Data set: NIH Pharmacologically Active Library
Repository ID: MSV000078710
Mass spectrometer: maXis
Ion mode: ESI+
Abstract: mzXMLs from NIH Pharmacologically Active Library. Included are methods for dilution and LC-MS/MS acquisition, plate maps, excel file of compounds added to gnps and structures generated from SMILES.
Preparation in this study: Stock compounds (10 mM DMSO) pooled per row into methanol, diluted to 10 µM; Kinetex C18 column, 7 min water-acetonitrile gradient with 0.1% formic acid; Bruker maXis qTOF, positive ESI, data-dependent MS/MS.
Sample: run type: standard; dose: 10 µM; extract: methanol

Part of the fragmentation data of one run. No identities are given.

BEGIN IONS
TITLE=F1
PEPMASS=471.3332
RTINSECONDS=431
145.100 12
147.118 15
226.165 14
247.882 12
268.219 14
288.079 16
330.209 14
353.007 16
353.321 14
453.307 12
469.066 13
469.350 26
469.389 13
471.328 100
END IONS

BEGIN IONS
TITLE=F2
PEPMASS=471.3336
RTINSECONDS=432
145.102 100
163.142 62
176.104 57
184.879 57
187.107 60
212.099 78
249.128 78
283.155 62
296.169 70
316.067 65
335.803 62
363.107 60
425.323 76
469.320 63
END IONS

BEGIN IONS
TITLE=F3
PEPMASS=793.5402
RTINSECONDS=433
184.884 91
253.868 91
282.870 89
301.194 100
426.066 82
459.366 86
460.719 89
467.231 89
521.747 86
571.649 95
634.935 98
646.169 89
729.466 86
737.551 84
END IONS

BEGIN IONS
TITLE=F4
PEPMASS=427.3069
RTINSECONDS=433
101.982 12
143.880 21
144.087 13
229.117 14
234.987 10
272.164 18
334.760 10
371.222 11
376.436 16
385.256 11
410.197 10
425.281 13
425.708 16
427.302 100
END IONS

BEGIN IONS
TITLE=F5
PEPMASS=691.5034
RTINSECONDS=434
117.087 64
120.067 66
184.889 61
205.030 55
269.828 100
285.806 64
500.441 57
573.853 63
601.464 73
605.420 64
633.335 70
688.591 70
689.406 60
689.516 61
END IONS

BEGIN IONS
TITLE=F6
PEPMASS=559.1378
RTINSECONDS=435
90.976 26
138.008 29
208.028 25
209.031 23
211.102 27
227.022 21
285.031 21
299.172 25
322.857 27
347.174 21
488.276 24
521.791 27
551.681 24
559.131 100
END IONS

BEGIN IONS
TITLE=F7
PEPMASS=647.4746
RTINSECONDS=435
136.111 57
156.071 53
158.974 64
284.821 63
372.281 57
401.265 57
403.129 51
487.317 61
532.415 51
537.396 57
543.211 57
561.399 100
585.435 68
644.402 62
END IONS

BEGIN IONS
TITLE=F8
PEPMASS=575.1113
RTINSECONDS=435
165.059 51
191.943 56
240.912 62
240.964 44
244.851 63
273.104 51
312.872 40
360.316 40
361.194 40
369.181 40
401.740 40
471.283 54
537.308 44
573.403 100
END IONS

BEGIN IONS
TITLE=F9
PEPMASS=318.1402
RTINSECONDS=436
99.886 11
114.011 64
115.013 17
116.009 16
120.079 11
125.002 12
133.101 24
141.021 100
142.030 17
143.018 14
144.023 11
161.094 44
164.117 14
178.126 13
END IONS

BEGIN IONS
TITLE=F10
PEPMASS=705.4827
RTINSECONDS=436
111.122 17
129.987 16
155.056 32
187.080 19
236.126 16
297.025 16
331.208 16
345.911 19
346.841 18
385.183 20
385.812 17
403.317 16
664.458 22
705.475 100
END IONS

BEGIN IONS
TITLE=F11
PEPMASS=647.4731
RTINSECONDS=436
209.037 73
332.241 83
343.321 63
352.176 63
365.340 75
367.195 65
388.248 65
393.232 83
394.157 65
495.321 100
538.397 73
571.891 69
603.370 85
618.581 71
END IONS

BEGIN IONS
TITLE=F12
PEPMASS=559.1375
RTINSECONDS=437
91.052 96
136.014 98
176.103 100
184.897 85
206.887 87
219.174 87
225.125 85
233.232 91
277.831 87
323.269 100
411.323 80
417.164 83
494.293 96
543.596 87
END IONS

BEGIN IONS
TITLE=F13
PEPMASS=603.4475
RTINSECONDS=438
176.111 15
230.006 17
242.846 14
245.057 16
250.184 16
339.023 16
345.252 14
483.358 16
517.345 15
517.378 23
537.384 23
601.371 27
601.483 16
603.439 100
END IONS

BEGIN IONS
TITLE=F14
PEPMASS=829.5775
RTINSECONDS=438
310.080 29
319.305 28
325.208 29
410.790 27
440.286 29
465.313 27
728.515 28
754.494 48
755.495 100
756.497 57
757.500 37
759.521 26
760.432 29
774.491 27
END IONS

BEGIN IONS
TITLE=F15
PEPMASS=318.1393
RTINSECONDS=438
92.032 11
93.043 11
114.010 38
116.005 37
117.072 14
121.070 13
141.020 100
143.018 35
143.083 12
144.025 10
146.070 20
161.096 11
178.120 14
244.042 14
END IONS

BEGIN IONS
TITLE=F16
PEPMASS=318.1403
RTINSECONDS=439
67.980 11
95.903 11
106.076 12
113.981 11
114.010 55
116.007 22
133.097 18
135.108 12
141.021 100
142.025 13
143.018 36
148.113 21
161.096 34
178.120 14
END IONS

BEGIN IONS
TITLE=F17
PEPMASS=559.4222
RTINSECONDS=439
107.083 46
144.078 35
291.970 39
301.079 37
301.212 100
304.157 38
377.147 46
388.475 37
429.024 43
510.315 41
519.293 44
519.373 44
538.360 37
557.462 37
END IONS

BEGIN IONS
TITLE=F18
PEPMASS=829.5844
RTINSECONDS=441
97.101 15
115.078 17
243.137 24
553.389 16
716.427 19
717.439 25
727.498 19
754.465 16
754.503 20
755.499 100
756.499 47
757.503 41
774.509 16
829.576 29
END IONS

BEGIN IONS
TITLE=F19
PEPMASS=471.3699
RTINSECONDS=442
147.125 12
157.125 11
174.029 10
176.119 10
231.082 11
249.856 11
250.060 90
298.845 12
306.122 82
362.184 100
363.190 16
418.254 15
435.824 12
438.845 10
END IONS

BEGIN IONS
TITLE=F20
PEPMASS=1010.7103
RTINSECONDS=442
145.102 14
301.214 12
309.039 13
334.960 11
483.401 12
496.294 76
497.291 29
498.299 18
537.393 100
538.393 51
539.399 18
539.806 11
760.118 12
768.918 12
END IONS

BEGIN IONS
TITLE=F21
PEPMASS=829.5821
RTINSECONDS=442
238.118 35
291.880 31
335.310 39
496.287 32
497.294 37
717.455 57
718.488 31
726.490 38
727.498 38
754.476 43
755.489 80
756.504 100
757.498 41
811.548 35
END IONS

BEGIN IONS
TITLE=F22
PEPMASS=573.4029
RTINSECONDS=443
282.141 12
311.290 12
363.194 12
377.248 15
400.066 15
409.148 13
441.163 15
495.042 12
556.475 12
570.364 12
570.730 13
570.868 17
571.420 14
573.395 100
END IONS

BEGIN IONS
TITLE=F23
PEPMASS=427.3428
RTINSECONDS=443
107.972 17
116.980 18
123.083 21
190.166 17
239.256 17
269.174 17
284.173 17
288.941 17
291.361 17
325.140 19
335.194 17
402.470 18
403.257 17
427.337 100
END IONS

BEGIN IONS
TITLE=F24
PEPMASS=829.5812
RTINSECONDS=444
166.120 25
243.145 27
485.325 24
505.190 24
533.348 25
716.428 50
727.520 27
729.497 25
754.490 32
755.499 100
756.516 60
757.505 28
773.507 25
822.547 24
END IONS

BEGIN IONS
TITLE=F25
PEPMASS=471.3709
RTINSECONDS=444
104.888 42
118.037 36
162.911 36
170.065 39
174.027 38
175.126 40
177.135 35
230.085 35
242.258 37
250.061 100
268.855 40
276.774 44
362.196 41
451.281 41
END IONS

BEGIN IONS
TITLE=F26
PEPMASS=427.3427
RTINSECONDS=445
146.966 22
150.948 17
169.925 21
211.105 21
281.172 17
311.294 34
331.179 18
360.268 17
373.154 20
409.235 17
424.326 20
424.345 20
425.295 20
427.340 100
END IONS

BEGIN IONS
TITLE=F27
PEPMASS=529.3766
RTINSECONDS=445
107.979 14
133.146 17
184.895 16
193.155 16
203.140 15
209.895 16
229.214 15
240.063 16
260.877 16
301.249 15
355.246 14
368.723 17
524.222 14
529.369 100
END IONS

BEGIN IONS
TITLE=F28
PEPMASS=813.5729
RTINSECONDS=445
129.980 100
133.061 48
151.131 65
177.050 47
185.886 43
225.044 56
252.870 49
343.122 44
499.476 45
537.392 100
659.941 45
811.057 51
811.566 46
811.635 44
END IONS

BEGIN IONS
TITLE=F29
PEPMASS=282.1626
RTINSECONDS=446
107.047 23
118.078 21
119.086 23
120.056 32
171.100 23
185.130 21
194.096 25
198.125 21
210.126 22
210.900 23
213.108 23
226.097 100
227.088 44
237.140 24
END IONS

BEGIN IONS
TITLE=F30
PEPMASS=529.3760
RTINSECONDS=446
143.017 23
215.179 23
226.962 23
310.683 24
331.176 22
334.695 21
401.190 24
442.222 23
452.201 25
453.078 26
483.350 23
485.260 29
505.897 22
529.368 100
END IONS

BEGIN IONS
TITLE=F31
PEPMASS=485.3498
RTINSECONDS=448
59.972 9
117.096 10
149.139 10
203.066 10
213.114 10
233.236 12
261.176 9
273.239 10
299.976 10
325.338 11
343.945 10
430.316 12
441.348 12
485.344 100
END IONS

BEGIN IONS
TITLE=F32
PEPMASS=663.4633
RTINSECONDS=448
280.195 34
327.080 63
383.139 78
384.134 34
440.207 37
449.953 35
495.270 34
496.270 37
551.328 71
552.333 63
607.388 51
608.417 47
661.456 100
663.467 37
END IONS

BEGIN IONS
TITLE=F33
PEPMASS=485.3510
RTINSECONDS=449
68.959 84
142.005 100
174.110 75
250.159 71
280.158 80
293.158 62
297.204 61
365.173 66
384.208 61
387.253 67
469.479 87
483.289 67
483.352 66
483.490 61
END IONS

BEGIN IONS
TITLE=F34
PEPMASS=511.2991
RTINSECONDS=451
102.064 53
116.101 47
199.148 52
230.164 52
232.209 59
232.892 55
235.106 43
275.116 100
277.118 47
364.812 48
371.786 44
469.233 46
481.283 61
509.399 52
END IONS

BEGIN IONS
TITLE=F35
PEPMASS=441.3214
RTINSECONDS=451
117.049 16
148.985 15
170.977 15
215.118 16
229.262 15
277.317 15
318.194 15
326.800 15
327.171 16
353.182 16
353.682 16
365.268 17
396.317 17
441.317 100
END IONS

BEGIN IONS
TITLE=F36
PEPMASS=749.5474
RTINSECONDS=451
175.093 90
193.133 79
221.162 98
226.953 79
240.853 74
275.114 100
305.875 79
385.235 83
395.224 81
396.912 97
467.975 83
480.161 74
596.890 76
685.448 78
END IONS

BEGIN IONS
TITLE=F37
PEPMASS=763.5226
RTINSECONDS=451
117.094 98
133.990 87
138.134 89
223.063 100
276.188 78
439.785 80
442.209 82
574.889 95
648.380 76
684.868 75
717.505 78
730.185 87
760.471 85
761.740 76
END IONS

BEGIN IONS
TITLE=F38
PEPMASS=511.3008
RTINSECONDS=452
137.086 71
217.803 62
218.197 91
274.177 68
276.120 89
318.783 75
323.219 100
331.193 71
346.196 79
375.252 66
379.369 71
482.276 86
492.313 73
509.440 84
END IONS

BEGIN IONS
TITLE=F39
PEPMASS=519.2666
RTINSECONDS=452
101.061 44
142.080 37
176.106 40
184.889 46
251.051 36
252.070 40
284.301 38
307.105 37
327.970 42
364.166 39
369.185 56
479.268 74
516.383 50
517.364 100
END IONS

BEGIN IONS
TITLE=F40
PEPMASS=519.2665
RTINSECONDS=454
76.977 4
170.858 5
226.800 5
251.052 5
307.105 7
363.169 4
403.797 4
432.511 4
459.382 5
479.269 35
480.271 13
503.268 4
517.383 8
519.260 100
END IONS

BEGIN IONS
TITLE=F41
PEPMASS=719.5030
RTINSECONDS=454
189.135 18
202.089 18
242.193 18
312.823 18
319.114 16
439.195 29
495.255 19
497.276 19
497.334 17
519.261 29
559.319 18
569.623 18
607.410 20
719.494 100
END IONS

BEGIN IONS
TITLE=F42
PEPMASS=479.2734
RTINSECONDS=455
149.126 3
152.969 3
218.070 3
235.043 3
242.295 3
251.046 13
252.048 13
253.049 5
295.897 3
307.104 7
308.110 6
364.171 8
405.166 3
479.267 100
END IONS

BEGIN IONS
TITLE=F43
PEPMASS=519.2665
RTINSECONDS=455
113.992 4
180.114 4
251.042 5
307.108 4
363.159 4
398.130 4
401.231 4
479.268 70
479.493 4
480.276 12
489.217 5
489.570 4
504.227 7
519.259 100
END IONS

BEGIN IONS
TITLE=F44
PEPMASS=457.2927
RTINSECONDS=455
135.115 14
137.060 14
244.266 15
289.097 67
289.130 14
314.660 14
336.999 14
345.159 45
346.160 30
347.155 24
364.029 16
401.221 100
402.224 21
457.294 16
END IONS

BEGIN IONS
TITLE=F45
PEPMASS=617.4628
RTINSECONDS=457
142.114 20
168.876 24
188.952 19
281.061 21
293.141 23
309.103 19
360.305 19
478.152 20
497.285 26
546.379 21
601.337 22
606.125 22
615.425 23
617.456 100
END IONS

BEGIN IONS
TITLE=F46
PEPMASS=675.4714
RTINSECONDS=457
107.042 47
167.183 55
263.144 48
301.031 50
383.140 57
439.198 80
476.725 45
476.925 53
494.231 50
495.262 49
551.325 57
622.358 48
649.439 45
675.465 100
END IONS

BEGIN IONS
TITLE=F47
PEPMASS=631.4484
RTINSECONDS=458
71.043 80
102.086 77
102.890 100
175.014 69
266.172 95
281.035 71
285.053 65
336.397 83
359.026 80
380.262 75
435.272 65
463.079 66
497.273 85
571.244 74
END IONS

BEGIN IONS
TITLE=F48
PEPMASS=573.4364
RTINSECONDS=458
106.066 18
225.137 20
235.103 15
241.113 15
260.202 13
375.225 15
389.928 15
458.282 13
459.352 15
522.169 19
530.360 17
570.825 15
571.539 18
573.429 100
END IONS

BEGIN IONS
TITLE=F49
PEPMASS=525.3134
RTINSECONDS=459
109.103 24
117.089 24
151.102 21
153.129 20
184.885 28
190.204 19
229.153 21
275.116 59
276.120 27
341.854 24
368.252 20
481.291 19
482.357 22
525.311 100
END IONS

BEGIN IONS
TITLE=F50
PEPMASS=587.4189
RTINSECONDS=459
158.964 11
204.054 12
245.026 10
354.009 10
430.505 10
453.183 10
509.520 9
519.251 17
520.269 9
521.268 9
538.323 11
585.353 9
585.796 9
587.413 100
END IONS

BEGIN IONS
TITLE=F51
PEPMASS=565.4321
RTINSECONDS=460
148.073 24
182.943 24
229.160 27
253.133 22
267.069 22
275.117 49
318.740 22
481.272 40
481.288 25
487.845 23
525.310 90
526.322 45
563.368 100
563.573 32
END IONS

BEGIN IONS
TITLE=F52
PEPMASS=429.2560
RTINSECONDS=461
139.114 28
148.830 28
164.148 28
246.171 22
282.184 25
293.132 100
294.130 28
294.188 22
369.208 24
378.451 38
387.225 22
398.007 34
414.895 25
427.297 23
END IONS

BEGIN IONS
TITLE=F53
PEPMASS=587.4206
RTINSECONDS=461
117.090 38
207.890 41
242.193 39
247.199 46
294.130 38
305.231 35
441.210 43
441.285 39
519.264 100
520.254 88
543.337 49
583.867 35
584.569 46
585.378 54
END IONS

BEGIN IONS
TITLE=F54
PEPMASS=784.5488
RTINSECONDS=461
89.065 13
107.073 14
117.085 13
122.096 100
123.096 20
124.088 18
372.174 12
439.203 16
456.320 13
495.268 23
496.253 12
607.292 13
664.464 13
781.502 14
END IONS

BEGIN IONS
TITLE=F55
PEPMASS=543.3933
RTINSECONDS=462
106.064 78
196.124 83
228.220 76
280.212 90
310.200 71
319.178 68
349.087 81
375.719 71
385.195 84
496.305 79
540.358 70
541.214 73
541.350 70
541.453 100
END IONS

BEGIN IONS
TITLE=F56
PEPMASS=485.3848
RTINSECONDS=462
161.127 27
231.122 30
245.226 23
247.171 34
259.182 31
316.814 24
323.227 26
382.178 26
407.305 24
455.284 30
471.353 27
482.310 25
483.530 23
485.378 100
END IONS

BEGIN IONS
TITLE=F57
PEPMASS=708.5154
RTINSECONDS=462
157.103 26
383.137 26
439.197 46
440.198 27
495.266 100
496.268 60
551.325 60
552.334 47
607.383 66
608.391 43
634.394 22
663.458 35
688.475 24
706.914 23
END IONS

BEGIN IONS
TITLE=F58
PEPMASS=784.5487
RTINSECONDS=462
122.097 100
123.090 54
124.088 13
133.084 11
219.168 10
307.109 10
439.194 17
489.324 10
495.268 13
496.267 12
497.277 12
685.181 10
685.434 11
694.822 10
END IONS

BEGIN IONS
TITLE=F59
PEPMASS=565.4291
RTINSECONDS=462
124.127 20
158.972 18
175.004 19
202.109 19
252.883 17
269.025 14
346.771 15
465.267 19
489.289 19
495.312 18
524.305 19
549.352 16
563.092 17
563.373 100
END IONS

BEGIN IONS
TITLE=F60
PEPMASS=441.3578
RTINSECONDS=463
140.107 30
147.133 36
174.107 31
177.106 32
212.133 31
222.012 34
223.188 34
238.128 30
244.207 41
325.155 32
353.190 30
353.678 64
354.193 41
441.359 100
END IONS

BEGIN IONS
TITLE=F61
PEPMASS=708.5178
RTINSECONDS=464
67.979 28
439.207 75
440.216 69
495.265 72
496.267 65
497.279 34
551.325 100
552.333 53
607.390 83
608.388 35
663.455 60
689.485 35
705.476 34
706.483 31
END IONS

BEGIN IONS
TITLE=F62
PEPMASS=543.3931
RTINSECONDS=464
206.144 72
211.120 86
240.140 71
283.275 97
369.292 84
396.278 76
497.267 83
503.344 84
513.369 78
524.386 100
540.330 95
540.751 83
541.279 91
541.326 84
END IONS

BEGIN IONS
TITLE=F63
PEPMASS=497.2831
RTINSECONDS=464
114.092 62
123.096 72
158.959 61
216.794 70
241.082 72
251.820 77
266.188 65
282.268 62
344.694 97
366.250 68
375.210 100
428.996 68
453.353 90
474.729 71
END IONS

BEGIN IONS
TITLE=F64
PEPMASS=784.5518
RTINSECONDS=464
76.881 7
122.096 100
123.092 13
124.087 18
125.060 7
126.129 8
323.162 7
495.264 16
496.252 14
496.331 8
607.384 14
685.445 9
743.725 7
782.487 8
END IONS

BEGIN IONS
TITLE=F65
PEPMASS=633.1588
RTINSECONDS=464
129.989 57
189.072 49
223.058 58
225.881 49
266.997 95
282.050 66
337.058 51
356.066 73
362.747 48
503.308 51
611.724 53
630.434 53
631.421 100
631.539 49
END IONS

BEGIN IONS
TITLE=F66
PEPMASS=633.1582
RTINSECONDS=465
167.052 19
218.918 22
227.040 17
281.055 34
287.016 20
299.686 18
301.046 19
357.074 29
358.051 18
499.280 23
529.315 18
622.423 19
631.425 27
633.152 100
END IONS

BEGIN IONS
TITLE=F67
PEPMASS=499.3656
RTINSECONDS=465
133.103 70
146.923 67
155.980 72
171.115 86
184.888 100
187.140 77
285.090 80
299.145 70
336.215 86
369.220 75
394.236 77
440.988 66
464.910 86
497.303 87
END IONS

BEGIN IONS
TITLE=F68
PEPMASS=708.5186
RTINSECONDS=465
320.249 19
383.142 60
439.202 53
440.206 22
495.265 100
496.276 34
551.325 39
552.328 33
607.387 71
608.396 26
663.449 38
670.467 19
683.983 18
705.505 25
END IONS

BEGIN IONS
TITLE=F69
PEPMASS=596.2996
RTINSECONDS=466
116.013 2
138.000 2
156.027 2
177.114 2
291.066 2
309.120 2
441.216 3
447.204 2
470.372 2
497.273 9
498.283 3
542.961 2
551.940 2
596.292 100
END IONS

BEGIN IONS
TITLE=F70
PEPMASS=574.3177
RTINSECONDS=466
116.016 100
147.113 49
203.108 41
235.052 40
242.993 65
305.076 50
347.168 54
369.165 46
375.087 39
389.133 71
403.240 55
445.192 84
537.302 70
543.261 43
END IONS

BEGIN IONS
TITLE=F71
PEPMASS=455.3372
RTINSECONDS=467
130.064 17
141.124 20
160.993 16
195.030 19
213.114 20
217.885 18
256.128 17
274.903 16
297.248 19
338.170 16
339.687 16
344.949 17
349.266 16
455.332 100
END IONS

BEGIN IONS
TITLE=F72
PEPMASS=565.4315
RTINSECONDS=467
100.081 14
161.009 18
189.048 17
226.890 17
262.864 17
273.173 14
300.800 21
347.776 14
369.220 16
521.405 15
562.402 15
562.851 15
563.375 100
565.435 54
END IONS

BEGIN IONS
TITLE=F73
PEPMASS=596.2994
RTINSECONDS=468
113.103 70
133.087 70
158.967 74
252.168 60
304.113 59
379.199 63
403.286 82
441.208 59
442.226 56
497.277 100
498.276 66
526.357 60
577.316 59
594.355 73
END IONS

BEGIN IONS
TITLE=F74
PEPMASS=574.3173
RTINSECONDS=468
214.153 26
233.184 33
238.106 30
281.753 23
291.076 24
305.082 23
403.338 25
409.223 30
419.208 24
447.212 25
487.206 31
537.306 100
571.330 28
571.373 26
END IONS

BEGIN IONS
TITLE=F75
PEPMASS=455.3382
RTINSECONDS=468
142.005 20
146.106 16
210.955 19
298.138 16
313.218 18
345.216 21
352.662 18
354.167 18
372.266 16
390.053 20
392.041 41
406.036 32
453.324 19
455.337 100
END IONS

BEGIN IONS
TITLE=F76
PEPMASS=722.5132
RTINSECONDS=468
383.143 7
439.203 11
440.208 5
442.791 5
495.266 34
496.272 8
519.244 5
551.328 9
607.396 10
609.376 8
663.443 5
664.454 5
685.434 100
686.436 19
END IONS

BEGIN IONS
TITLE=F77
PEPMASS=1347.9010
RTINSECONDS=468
226.953 9
393.920 8
483.784 8
541.214 8
612.897 8
632.204 8
635.833 6
637.701 7
684.457 9
685.438 100
686.442 34
687.447 15
812.509 8
1295.630 8
END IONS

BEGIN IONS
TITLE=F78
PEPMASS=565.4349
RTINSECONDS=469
105.072 27
175.148 26
209.088 21
245.846 24
293.127 19
327.095 18
367.851 25
389.991 19
391.021 21
398.165 19
439.296 27
500.360 21
562.388 19
563.372 100
END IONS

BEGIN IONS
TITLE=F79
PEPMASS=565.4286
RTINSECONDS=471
131.069 18
140.080 20
156.071 17
158.967 18
161.129 16
264.874 17
327.192 16
369.211 24
387.796 17
485.951 16
492.793 25
562.391 19
563.371 100
563.439 20
END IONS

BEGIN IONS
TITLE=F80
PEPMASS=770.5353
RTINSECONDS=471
108.080 100
109.079 20
226.951 19
241.063 15
282.966 15
383.165 16
438.253 16
438.292 14
463.284 14
551.323 18
569.379 15
653.421 15
685.423 26
686.439 18
END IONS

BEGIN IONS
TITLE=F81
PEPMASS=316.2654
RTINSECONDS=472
106.066 10
145.102 9
154.066 9
170.068 8
174.095 10
214.129 9
230.150 12
231.153 9
232.167 13
285.202 14
286.214 23
300.229 62
301.238 39
316.263 100
END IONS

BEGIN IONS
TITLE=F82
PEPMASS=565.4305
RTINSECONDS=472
129.991 26
182.088 30
193.194 27
213.036 24
223.765 30
226.953 23
402.978 28
477.987 27
490.799 27
561.396 26
562.845 24
563.375 100
563.851 37
565.424 90
END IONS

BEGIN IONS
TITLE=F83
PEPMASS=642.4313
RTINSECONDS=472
175.955 66
240.971 68
283.255 63
283.278 74
329.204 82
356.192 81
377.174 66
452.243 84
463.251 84
514.714 100
604.387 61
635.586 65
639.894 65
640.412 63
END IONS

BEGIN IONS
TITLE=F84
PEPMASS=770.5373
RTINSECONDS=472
108.080 100
109.083 29
214.135 14
240.035 13
404.045 12
439.217 13
456.222 14
465.236 13
642.469 13
647.341 13
685.429 25
686.427 14
734.828 15
768.439 12
END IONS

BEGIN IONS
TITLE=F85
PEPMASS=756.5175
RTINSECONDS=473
94.065 98
95.070 100
121.084 34
131.074 30
155.890 28
335.223 29
371.172 34
422.290 34
489.275 29
502.982 36
551.352 33
685.433 63
686.441 53
754.155 36
END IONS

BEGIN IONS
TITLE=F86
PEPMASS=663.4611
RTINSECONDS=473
307.109 6
327.079 33
328.083 10
383.139 50
384.143 16
439.202 62
440.207 20
495.264 100
496.266 29
497.269 8
551.326 51
552.329 25
607.384 16
608.390 12
END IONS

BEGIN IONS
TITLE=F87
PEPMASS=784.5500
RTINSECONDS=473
107.070 9
122.096 100
123.094 10
124.086 16
383.137 5
439.200 8
440.213 3
495.269 10
496.268 9
551.330 5
552.330 6
607.390 7
608.395 6
685.434 4
END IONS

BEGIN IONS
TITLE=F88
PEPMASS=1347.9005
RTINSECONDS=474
685.434 100
686.437 54
687.440 15
END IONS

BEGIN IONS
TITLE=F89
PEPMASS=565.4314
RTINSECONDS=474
114.121 39
118.980 41
152.089 46
164.013 42
236.117 62
251.208 40
258.126 49
312.961 50
322.172 52
371.192 40
505.271 54
527.298 74
562.591 42
563.380 100
END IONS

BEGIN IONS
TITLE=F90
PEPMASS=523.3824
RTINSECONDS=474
153.028 83
201.874 77
204.009 87
244.055 87
264.043 77
311.291 100
341.252 91
360.317 79
363.164 83
386.215 87
479.224 79
481.304 81
504.274 85
521.384 81
END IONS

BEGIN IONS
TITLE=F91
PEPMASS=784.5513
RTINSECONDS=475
106.064 5
107.073 5
122.097 100
123.094 19
124.087 22
383.143 5
439.203 8
495.264 14
551.328 13
607.393 14
608.384 5
685.431 7
687.434 4
781.522 5
END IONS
